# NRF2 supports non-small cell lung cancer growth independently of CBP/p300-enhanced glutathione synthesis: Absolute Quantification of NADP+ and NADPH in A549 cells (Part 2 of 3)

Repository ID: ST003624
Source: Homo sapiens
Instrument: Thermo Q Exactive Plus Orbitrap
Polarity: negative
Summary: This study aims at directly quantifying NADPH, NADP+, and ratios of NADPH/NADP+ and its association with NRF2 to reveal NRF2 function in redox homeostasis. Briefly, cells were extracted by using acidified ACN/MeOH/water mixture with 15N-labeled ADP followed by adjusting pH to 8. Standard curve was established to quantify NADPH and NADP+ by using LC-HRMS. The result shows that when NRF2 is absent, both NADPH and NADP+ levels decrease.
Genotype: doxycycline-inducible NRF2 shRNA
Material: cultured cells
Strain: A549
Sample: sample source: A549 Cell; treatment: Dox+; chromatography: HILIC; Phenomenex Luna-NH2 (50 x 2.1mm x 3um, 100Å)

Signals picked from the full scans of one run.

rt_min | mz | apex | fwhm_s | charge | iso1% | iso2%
1.14 | 366.886 | 9.6e4 | 1 | - | - | -
1.14 | 214.837 | 9.1e4 | 7 | - | - | -
1.14 | 304.744 | 8.7e4 | 5 | - | - | -
1.14 | 316.723 | 8.5e4 | 6 | - | - | -
1.14 | 252.109 | 8.4e4 | 5 | - | - | -
1.14 | 476.623 | 8.3e4 | 3 | - | - | -
1.14 | 318.720 | 7.4e4 | 5 | - | - | -
1.14 | 179.947 | 6.7e4 | 3 | - | - | -
1.14 | 258.764 | 6.3e4 | 15 | - | - | -
1.15 | 286.912 | 1.9e6 | 2 | - | - | -
1.15 | 288.909 | 8.0e5 | 2 | - | - | -
1.15 | 233.925 | 5.0e5 | 2 | - | - | -
1.15 | 292.892 | 4.9e5 | 1 | - | - | -
1.15 | 234.922 | 4.2e5 | 2 | - | - | -
1.15 | 287.912 | 2.4e5 | 2 | - | - | -
1.15 | 364.890 | 1.8e5 | 1 | - | - | -
1.15 | 214.914 | 1.5e5 | 2 | - | - | -
1.15 | 268.902 | 1.1e5 | 2 | - | - | -
1.15 | 272.795 | 1.1e5 | 5 | - | - | -
1.15 | 289.909 | 1.0e5 | 1 | - | - | -
1.15 | 208.945 | 8.6e4 | 2 | - | - | -
1.15 | 340.737 | 8.2e4 | 3 | - | - | -
1.15 | 293.891 | 7.7e4 | 2 | - | - | -
1.15 | 278.758 | 1.6e5 | 15 | - | - | -
1.15 | 230.811 | 8.1e4 | 9 | - | - | -
1.16 | 150.887 | 1.6e6 | 9 | - | - | -
1.16 | 244.788 | 1.2e5 | 10 | - | - | -
1.16 | 156.878 | 8.4e4 | 15 | - | - | -
1.17 | 61.989 | 1.5e6 | 3 | - | - | -
1.17 | 135.030 | 6.7e5 | 3 | - | - | -
1.17 | 154.881 | 5.9e5 | 15 | - | - | -
1.17 | 166.861 | 3.1e5 | 15 | - | - | -
1.18 | 152.884 | 1.7e6 | 15 | - | - | -
1.18 | 184.832 | 1.7e5 | 13 | - | - | -
1.18 | 222.797 | 1.1e5 | 13 | - | - | -
1.18 | 168.858 | 3.2e5 | 15 | - | - | -
1.18 | 218.802 | 1.5e5 | 13 | - | - | -
1.18 | 170.855 | 1.3e5 | 15 | - | - | -
1.18 | 271.975 | 1.2e5 | 10 | - | - | -
1.19 | 392.960 | 2.6e5 | 8 | - | - | -
1.19 | 74.025 | 2.1e5 | 9 | - | - | -
1.19 | 186.829 | 6.8e4 | 12 | - | - | -
1.19 | 211.009 | 8.3e4 | 7 | - | - | -
1.19 | 301.932 | 6.8e4 | 10 | - | - | -
1.20 | 269.979 | 2.7e5 | 10 | - | - | -
1.20 | 87.973 | 1.5e5 | 9 | - | - | -
1.21 | 182.835 | 1.2e5 | 14 | - | - | -
1.21 | 200.932 | 6.3e4 | 7 | - | - | -
1.21 | 226.969 | 4.1e5 | 9 | - | - | -
1.21 | 149.046 | 2.5e5 | 3 | - | - | -
1.21 | 94.922 | 1.8e5 | 4 | - | - | -
1.21 | 272.972 | 1.1e5 | 8 | - | - | -
1.22 | 130.890 | 7.4e5 | 2 | - | - | -
1.22 | 304.946 | 2.6e5 | 9 | 1 | 18 | -
1.22 | 245.043 | 2.3e5 | 13 | - | - | -
1.22 | 110.902 | 1.3e5 | 2 | - | - | -
1.22 | 391.964 | 1.3e5 | 8 | - | - | -
1.22 | 298.990 | 8.9e4 | 7 | - | - | -
1.22 | 193.979 | 8.2e4 | 7 | - | - | -
1.22 | 142.973 | 1.8e5 | 8 | - | - | -
1.22 | 393.960 | 7.0e4 | 5 | - | - | -
1.23 | 150.861 | 2.0e5 | 13 | - | - | -
1.23 | 374.950 | 7.7e4 | 8 | - | - | -
1.24 | 130.890 | 6.9e5 | 3 | - | - | -
1.24 | 380.906 | 1.8e5 | 10 | - | - | -
1.24 | 112.896 | 9.5e5 | 13 | - | - | -
1.24 | 220.800 | 1.8e5 | 13 | - | - | -
1.25 | 195.976 | 1.0e5 | 9 | - | - | -
1.25 | 108.898 | 6.3e4 | 7 | - | - | -
1.26 | 140.976 | 1.8e5 | 9 | - | - | -
1.26 | 72.943 | 1.1e5 | 8 | - | - | -
1.27 | 148.864 | 1.7e6 | 13 | - | - | -
1.27 | 150.887 | 1.2e6 | 7 | - | - | -
1.27 | 233.048 | 2.0e5 | 6 | - | - | -
1.27 | 70.946 | 1.6e5 | 10 | - | - | -
1.27 | 379.910 | 9.8e4 | 10 | - | - | -
1.27 | 89.970 | 8.9e4 | 10 | - | - | -
1.27 | 433.897 | 7.0e4 | 9 | - | - | -
1.27 | 435.893 | 6.3e4 | 7 | - | - | -
1.27 | 434.893 | 1.2e5 | 10 | - | - | -
1.27 | 487.285 | 1.1e5 | 16 | 1 | 26 | -
1.27 | 440.873 | 8.1e4 | 11 | - | - | -
1.28 | 236.930 | 1.1e5 | 10 | - | - | -
1.28 | 114.895 | 9.2e4 | 12 | - | - | -
1.28 | 338.895 | 8.3e4 | 13 | - | - | -
1.28 | 92.931 | 2.6e5 | 6 | - | - | -
1.28 | 110.903 | 7.8e4 | 5 | - | - | -
1.29 | 102.957 | 7.6e5 | 2 | - | - | -
1.30 | 211.028 | 7.2e4 | 14 | - | - | -
1.30 | 89.028 | 6.6e4 | 5 | - | - | -
1.31 | 308.099 | 1.5e5 | 8 | - | - | -
1.31 | 166.925 | 1.3e5 | 14 | - | - | -
1.31 | 337.899 | 1.1e5 | 14 | - | - | -
1.31 | 158.893 | 7.3e4 | 14 | - | - | -
1.31 | 202.829 | 3.8e5 | 14 | - | - | -
1.32 | 164.928 | 4.6e5 | 14 | - | - | -
1.32 | 206.823 | 2.6e5 | 14 | - | - | -
1.33 | 154.899 | 6.1e5 | 12 | - | - | -
1.33 | 204.826 | 5.2e5 | 14 | - | - | -
1.33 | 336.899 | 5.1e5 | 14 | - | - | -
1.33 | 156.896 | 4.1e5 | 13 | - | - | -
1.33 | 174.957 | 3.2e5 | 14 | - | - | -
1.33 | 313.909 | 2.9e5 | 15 | - | - | -
1.33 | 92.931 | 2.1e5 | 4 | - | - | -
1.33 | 94.929 | 1.5e5 | 4 | - | - | -
1.34 | 149.046 | 1.3e6 | 4 | - | - | -
1.34 | 136.034 | 4.4e5 | 7 | - | - | -
1.34 | 92.932 | 8.8e4 | 4 | - | - | -
1.34 | 135.025 | 6.8e4 | 7 | - | - | -
1.34 | 102.957 | 9.2e5 | 5 | - | - | -
1.34 | 212.928 | 4.5e5 | 7 | - | - | -
1.34 | 264.781 | 1.5e5 | 5 | - | - | -
1.34 | 174.953 | 1.3e5 | 4 | - | - | -
1.34 | 396.866 | 8.5e4 | 6 | 1 | 28 | -
1.34 | 390.887 | 7.5e4 | 10 | - | - | -
1.34 | 212.857 | 6.6e4 | 6 | - | - | -
1.35 | 286.912 | 1.7e6 | 3 | - | - | -
1.35 | 209.934 | 1.3e6 | 5 | 1 | 10 | 37
1.35 | 288.909 | 7.2e5 | 3 | - | - | -
1.35 | 233.924 | 5.1e5 | 3 | - | - | -
1.35 | 234.921 | 4.8e5 | 3 | - | - | -
1.35 | 180.940 | 4.8e5 | 8 | 1 | 6 | 8
1.35 | 292.892 | 3.7e5 | 2 | - | - | -
1.35 | 262.784 | 2.4e5 | 5 | - | - | -
1.35 | 287.912 | 2.3e5 | 3 | - | - | -
1.35 | 364.890 | 1.7e5 | 2 | 1 | 21 | 55
1.35 | 335.903 | 1.4e5 | 13 | - | - | -
1.35 | 214.914 | 1.3e5 | 3 | - | - | -
1.35 | 280.755 | 1.3e5 | 6 | - | - | -
1.35 | 255.822 | 1.2e5 | 5 | - | - | -
1.35 | 268.902 | 1.1e5 | 2 | - | - | -
1.35 | 289.909 | 1.0e5 | 3 | - | - | -
1.35 | 316.981 | 9.8e4 | 7 | - | - | -
1.35 | 290.906 | 9.3e4 | 3 | - | - | -
1.35 | 221.843 | 7.8e4 | 3 | - | - | -
1.35 | 310.903 | 7.3e4 | 2 | - | - | -
1.35 | 292.946 | 7.2e4 | 4 | - | - | -
1.35 | 235.921 | 6.5e4 | 3 | - | - | -
1.36 | 188.972 | 1.9e6 | 9 | 1 | 5 | -
1.36 | 168.915 | 1.6e6 | 17 | - | - | -
1.36 | 178.943 | 1.4e6 | 10 | - | - | -
1.36 | 170.912 | 9.7e5 | 17 | - | - | -
1.36 | 174.964 | 5.9e5 | 3 | - | - | -
1.36 | 75.009 | 3.7e5 | 7 | - | - | -
1.36 | 228.870 | 2.4e5 | 3 | - | - | -
1.36 | 176.962 | 2.1e5 | 3 | - | - | -
1.36 | 172.909 | 1.9e5 | 6 | - | - | -
1.36 | 94.929 | 1.2e5 | 2 | - | - | -
1.36 | 173.968 | 1.1e5 | 3 | - | - | -
1.36 | 219.846 | 1.1e5 | 4 | - | - | -
1.36 | 222.081 | 7.9e4 | 7 | - | - | -
1.36 | 293.892 | 7.4e4 | 2 | - | - | -
1.36 | 284.832 | 6.2e4 | 3 | - | - | -
1.36 | 252.942 | 1.8e6 | 4 | - | - | -
1.36 | 254.939 | 6.9e5 | 3 | - | - | -
1.36 | 197.958 | 6.6e5 | 3 | - | - | -
1.36 | 251.946 | 4.6e5 | 3 | - | - | -
1.36 | 253.942 | 3.6e5 | 3 | - | - | -
1.36 | 180.944 | 2.0e5 | 3 | - | - | -
1.36 | 175.965 | 6.8e4 | 2 | - | - | -
1.36 | 255.939 | 6.8e4 | 3 | - | - | -
1.37 | 239.004 | 4.7e5 | 9 | - | - | -
1.37 | 226.873 | 2.4e5 | 5 | - | - | -
1.37 | 299.025 | 2.1e5 | 4 | - | - | -
1.37 | 236.096 | 1.7e5 | 11 | - | - | -
1.37 | 278.929 | 1.4e5 | 2 | - | - | -
1.37 | 379.909 | 1.0e5 | 2 | - | - | -
1.37 | 315.905 | 8.1e4 | 13 | - | - | -
1.37 | 126.996 | 7.8e4 | 4 | - | - | -
1.37 | 276.932 | 1.9e6 | 2 | - | - | -
1.37 | 259.921 | 1.8e6 | 2 | 1 | 7 | 6
1.37 | 329.923 | 1.5e6 | 2 | - | - | -
1.37 | 312.909 | 1.3e6 | 15 | - | - | -
1.37 | 260.918 | 1.1e6 | 2 | - | - | -
1.37 | 314.906 | 5.9e5 | 14 | - | - | -
1.37 | 261.057 | 4.8e5 | 2 | - | - | -
1.37 | 75.009 | 4.5e5 | 1 | - | - | -
1.37 | 275.936 | 4.5e5 | 2 | - | - | -
1.37 | 311.912 | 3.4e5 | 14 | - | - | -
1.37 | 277.931 | 3.2e5 | 2 | 1 | 15 | -
1.37 | 73.030 | 3.2e5 | 3 | - | - | -
1.37 | 380.906 | 2.3e5 | 1 | - | - | -
1.37 | 177.041 | 2.0e5 | 4 | - | - | -
1.37 | 334.913 | 1.9e5 | 2 | - | - | -
1.37 | 163.025 | 1.8e5 | 2 | - | - | -
1.37 | 434.893 | 1.8e5 | 1 | - | - | -
1.37 | 269.014 | 1.7e5 | 3 | - | - | -
1.37 | 135.895 | 1.6e5 | 3 | - | - | -
1.37 | 157.908 | 1.6e5 | 1 | - | - | -
1.37 | 263.054 | 1.6e5 | 2 | - | - | -
1.37 | 101.025 | 1.5e5 | 1 | - | - | -
1.37 | 238.007 | 1.4e5 | 9 | - | - | -
1.37 | 181.051 | 1.1e5 | 2 | - | - | -
1.37 | 105.020 | 1.0e5 | 2 | - | - | -
1.37 | 293.176 | 1.0e5 | 3 | - | - | -
1.37 | 334.992 | 9.2e4 | 1 | - | - | -
1.37 | 436.890 | 8.9e4 | 2 | - | - | -
1.37 | 152.937 | 8.4e4 | 6 | - | - | -
1.37 | 230.867 | 8.2e4 | 4 | - | - | -
1.37 | 329.153 | 7.9e4 | 2 | - | - | -
